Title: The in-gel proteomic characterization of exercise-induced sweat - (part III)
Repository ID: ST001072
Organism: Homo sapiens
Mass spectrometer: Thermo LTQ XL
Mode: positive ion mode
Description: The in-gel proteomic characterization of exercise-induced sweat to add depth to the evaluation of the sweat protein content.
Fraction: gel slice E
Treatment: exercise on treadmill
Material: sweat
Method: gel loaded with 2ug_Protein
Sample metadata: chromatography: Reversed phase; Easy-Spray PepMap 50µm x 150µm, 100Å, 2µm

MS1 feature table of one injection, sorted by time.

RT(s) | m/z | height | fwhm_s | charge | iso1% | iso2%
1585 | 419.706 | 2.6e5 | 17 | - | - | -
1585 | 583.557 | 2.5e5 | 22 | - | - | -
1585 | 814.386 | 2.5e5 | 17 | 3 | 77 | -
1585 | 612.295 | 2.5e5 | 17 | - | - | -
1585 | 611.277 | 2.5e5 | 27 | - | - | -
1585 | 1022.524 | 2.4e5 | 27 | 1 | 45 | -
1585 | 427.211 | 2.3e5 | 17 | - | - | -
1585 | 669.403 | 2.2e5 | 17 | - | - | -
1585 | 372.198 | 2.1e5 | 17 | - | - | -
1585 | 936.454 | 2.1e5 | 27 | - | - | -
1585 | 496.286 | 2.1e5 | 22 | - | - | -
1585 | 412.218 | 2.1e5 | 27 | - | - | -
1585 | 371.198 | 2.0e5 | 26 | - | - | -
1585 | 893.446 | 2.0e5 | 27 | - | - | -
1585 | 497.246 | 2.0e5 | 22 | - | - | -
1585 | 1213.093 | 2.0e5 | 22 | 2 | 103 | -
1585 | 383.167 | 1.9e5 | 22 | - | - | -
1585 | 376.190 | 1.9e5 | 17 | - | - | -
1585 | 426.208 | 1.9e5 | 22 | - | - | -
1585 | 1118.557 | 1.8e5 | 32 | - | - | -
1585 | 609.316 | 1.8e5 | 33 | - | - | -
1585 | 524.281 | 1.8e5 | 32 | - | - | -
1585 | 368.192 | 1.8e5 | 27 | - | - | -
1585 | 604.052 | 1.7e5 | 12 | - | - | -
1585 | 504.757 | 1.7e5 | 17 | - | - | -
1585 | 644.667 | 1.7e5 | 27 | 3 | 111 | -
1585 | 1207.645 | 1.7e5 | 22 | 1 | 83 | -
1585 | 1103.583 | 1.6e5 | 17 | - | - | -
1585 | 882.449 | 1.5e5 | 17 | - | - | -
1585 | 559.782 | 1.5e5 | 17 | - | - | -
1585 | 610.292 | 1.5e5 | 24 | - | - | -
1585 | 1168.783 | 1.3e5 | 27 | 3 | 143 | -
1585 | 525.272 | 1.3e5 | 17 | - | - | -
1585 | 353.218 | 1.3e5 | 32 | - | - | -
1585 | 679.387 | 1.3e5 | 26 | - | - | -
1585 | 407.203 | 1.2e5 | 32 | - | - | -
1585 | 468.231 | 1.1e5 | 17 | - | - | -
1585 | 638.288 | 1.0e5 | 26 | - | - | -
1585 | 579.051 | 1.0e5 | 32 | - | - | -
1585 | 1008.001 | 1.0e5 | 27 | - | - | -
1585 | 579.349 | 9.3e4 | 32 | - | - | -
1589 | 603.802 | 2.7e5 | 22 | - | - | -
1589 | 1006.528 | 2.6e5 | 17 | - | - | -
1589 | 1435.751 | 2.5e5 | 22 | 1 | 105 | -
1589 | 715.367 | 2.4e5 | 27 | - | - | -
1589 | 724.405 | 2.3e5 | 22 | - | - | -
1589 | 597.866 | 2.2e5 | 17 | - | - | -
1589 | 480.281 | 2.1e5 | 32 | - | - | -
1589 | 482.296 | 2.0e5 | 17 | - | - | -
1589 | 607.048 | 1.9e5 | 22 | 2 | 68 | -
1589 | 824.419 | 1.8e5 | 22 | 2 | 81 | -
1589 | 1334.703 | 1.7e5 | 26 | - | - | -
1589 | 895.424 | 1.7e5 | 32 | - | - | -
1589 | 584.547 | 1.6e5 | 44 | - | - | -
1589 | 498.194 | 1.6e5 | 26 | - | - | -
1589 | 757.431 | 1.6e5 | 22 | - | - | -
1589 | 552.294 | 1.6e5 | 17 | 2 | 62 | -
1589 | 355.233 | 1.6e5 | 32 | - | - | -
1589 | 822.446 | 1.5e5 | 22 | - | - | -
1589 | 375.199 | 1.4e5 | 22 | - | - | -
1589 | 554.793 | 1.4e5 | 22 | - | - | -
1589 | 385.244 | 1.3e5 | 22 | - | - | -
1589 | 979.505 | 1.3e5 | 22 | 2 | 120 | -
1589 | 495.755 | 1.3e5 | 22 | - | - | -
1589 | 811.737 | 1.3e5 | 22 | - | - | -
1589 | 1032.514 | 1.1e5 | 22 | - | - | -
1589 | 618.320 | 1.0e5 | 38 | - | - | -
1589 | 709.375 | 9.9e4 | 22 | - | - | -
1589 | 867.428 | 9.9e4 | 26 | - | - | -
1589 | 767.446 | 9.4e4 | 22 | - | - | -
1594 | 1289.641 | 2.8e5 | 18 | - | - | -
1594 | 994.492 | 2.0e5 | 22 | - | - | -
1594 | 667.856 | 1.3e5 | 26 | - | - | -
1594 | 808.358 | 1.3e5 | 22 | - | - | -
1594 | 597.607 | 1.2e5 | 26 | 2 | 98 | -
1594 | 572.049 | 1.1e5 | 32 | - | - | -
1594 | 918.431 | 8.0e4 | 22 | - | - | -
1598 | 388.255 | 2.8e5 | 20 | - | - | -
1598 | 574.597 | 2.8e5 | 14 | 3 | 96 | -
1598 | 517.344 | 2.8e5 | 32 | - | - | -
1598 | 645.637 | 2.7e5 | 20 | - | - | -
1598 | 416.297 | 2.7e5 | 18 | - | - | -
1598 | 771.296 | 2.6e5 | 20 | - | - | -
1598 | 638.320 | 2.4e5 | 26 | - | - | -
1598 | 996.937 | 2.4e5 | 26 | 2 | 119 | -
1598 | 982.437 | 2.2e5 | 26 | 2 | 97 | -
1598 | 562.180 | 2.2e5 | 14 | - | - | -
1598 | 357.176 | 2.1e5 | 26 | - | - | -
1598 | 829.403 | 2.1e5 | 14 | - | - | -
1598 | 804.847 | 2.0e5 | 14 | - | - | -
1598 | 1001.413 | 2.0e5 | 20 | - | - | -
1598 | 734.341 | 1.9e5 | 34 | 2 | 96 | -
1598 | 1012.904 | 1.9e5 | 20 | 2 | 71 | -
1598 | 662.955 | 1.8e5 | 26 | - | - | -
1598 | 658.293 | 1.7e5 | 20 | - | - | -
1598 | 433.138 | 1.4e5 | 26 | - | - | -
1598 | 516.313 | 1.4e5 | 20 | - | - | -
1598 | 1275.630 | 1.2e5 | 26 | - | - | -
1598 | 700.362 | 9.7e4 | 14 | - | - | -
1603 | 1004.919 | 1.4e5 | 20 | 2 | 136 | -
